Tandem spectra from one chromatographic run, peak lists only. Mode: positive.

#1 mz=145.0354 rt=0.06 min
84.9600[11] | 97.0078[5] | 103.9558[3] | 104.0088[4] | 118.9675[3] | 121.9663[13] | 122.0194[100] | 126.9555[4]

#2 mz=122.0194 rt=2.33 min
60.9869[3] | 72.9375[1] | 78.9972[5] | 79.0547[1] | 80.0496[1] | 80.9452[3] | 80.9930[1] | 82.0144[1] | 95.0491[1] | 96.0447[1]
97.0078[18] | 98.9557[1] | 99.0034[4] | 100.0245[2] | 104.0088[4] | 116.9664[4] | 120.0234[1] | 122.0194[100]

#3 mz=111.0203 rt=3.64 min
55.0548[2] | 69.9344[10] | 70.9422[51] | 70.9582[18] | 77.9990[3] | 79.0180[2] | 83.0606[3] | 87.0042[22] | 88.0044[100] | 88.9526[16]
88.9684[3] | 89.0021[27] | 97.0098[29]

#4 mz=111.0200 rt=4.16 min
69.9344[5] | 70.0655[2] | 70.9421[21] | 70.9582[10] | 78.9992[4] | 79.0181[4] | 87.0042[18] | 88.0044[100] | 88.9526[5] | 89.0021[24]
97.0097[34] | 98.0073[8]

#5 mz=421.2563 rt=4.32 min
76.6350[3] | 80.5320[3] | 179.7486[3] | 403.2475[28] | 421.2603[100]

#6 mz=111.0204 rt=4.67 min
69.9344[4] | 70.9422[13] | 70.9582[7] | 77.9991[4] | 78.9993[4] | 83.0607[2] | 87.0042[21] | 88.0044[100] | 88.9526[4] | 89.0021[24]
97.0097[31] | 98.0073[9]

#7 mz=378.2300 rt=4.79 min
178.1933[4] | 201.1602[4] | 305.0546[4] | 324.2977[5] | 378.2335[100]

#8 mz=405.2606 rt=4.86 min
86.8629[3] | 95.0871[4] | 354.3273[4] | 387.2534[12] | 405.2657[100]

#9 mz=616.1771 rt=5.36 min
55.9917[1] | 65.0036[1] | 70.0654[1] | 72.0814[2] | 84.0445[2] | 84.0809[2] | 86.0965[2] | 169.1198[1] | 273.1949[2] | 372.1884[2]
464.1497[2] | 498.1516[16] | 499.1568[3] | 543.1536[2] | 543.7820[2] | 557.1641[46] | 558.1668[10] | 616.1771[100]

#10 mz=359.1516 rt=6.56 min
56.9654[8] | 117.9598[8] | 131.0003[22] | 140.9842[14] | 143.0000[7] | 169.0158[8] | 170.9954[15] | 174.9904[19] | 177.0210[8] | 185.0104[32]
189.0059[38] | 199.0275[6] | 201.0050[7] | 203.0215[30] | 215.0207[7] | 341.1790[100] | 342.1823[8] | 359.1511[30]

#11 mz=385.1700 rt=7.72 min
131.0000[18] | 140.9844[40] | 143.0004[18] | 157.0158[16] | 167.0006[19] | 170.9950[33] | 174.9898[46] | 177.0211[17] | 185.0103[29] | 189.0056[94]
190.9990[18] | 197.0104[19] | 203.0212[19] | 209.0108[25] | 211.0264[22] | 215.0196[20] | 223.0263[18] | 385.1674[100]

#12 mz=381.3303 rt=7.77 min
129.0480[15] | 145.0431[21] | 215.0186[4] | 219.9184[4] | 274.0627[4] | 308.1445[4] | 355.8123[4] | 381.3292[100]

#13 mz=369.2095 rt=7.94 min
78.8811[5] | 110.0440[5] | 110.9683[6] | 369.2106[100]

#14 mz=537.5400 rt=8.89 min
66.9688[4] | 208.2257[6] | 281.2956[28] | 282.2789[100] | 299.3053[31]

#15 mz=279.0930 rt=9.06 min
56.9827[6] | 67.0263[6] | 97.8542[6] | 149.0237[28] | 219.0582[13] | 274.1541[7] | 279.0932[100]

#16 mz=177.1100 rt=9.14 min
88.0219[59] | 119.0493[54] | 134.0716[52] | 135.9258[50] | 136.0866[100] | 150.1026[46] | 153.9371[87] | 155.1355[40] | 159.8097[40]

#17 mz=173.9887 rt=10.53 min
100.1121[27] | 118.9673[30] | 132.0809[100] | 146.0968[26]

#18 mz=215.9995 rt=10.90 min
61.9312[3] | 87.9771[100] | 173.9889[38] | 196.8907[5]

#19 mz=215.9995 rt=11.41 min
87.9771[100] | 131.0128[4] | 173.9887[51]

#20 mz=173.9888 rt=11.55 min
87.9770[100] | 99.8734[69] | 132.0813[81]

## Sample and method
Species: Mus musculus
MS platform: Q Exactive
Preparation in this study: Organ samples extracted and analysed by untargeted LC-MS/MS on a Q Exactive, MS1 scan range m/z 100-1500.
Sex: female
Project: ABX 3D Mouse Plates 22-28
Tags: 3DMouse
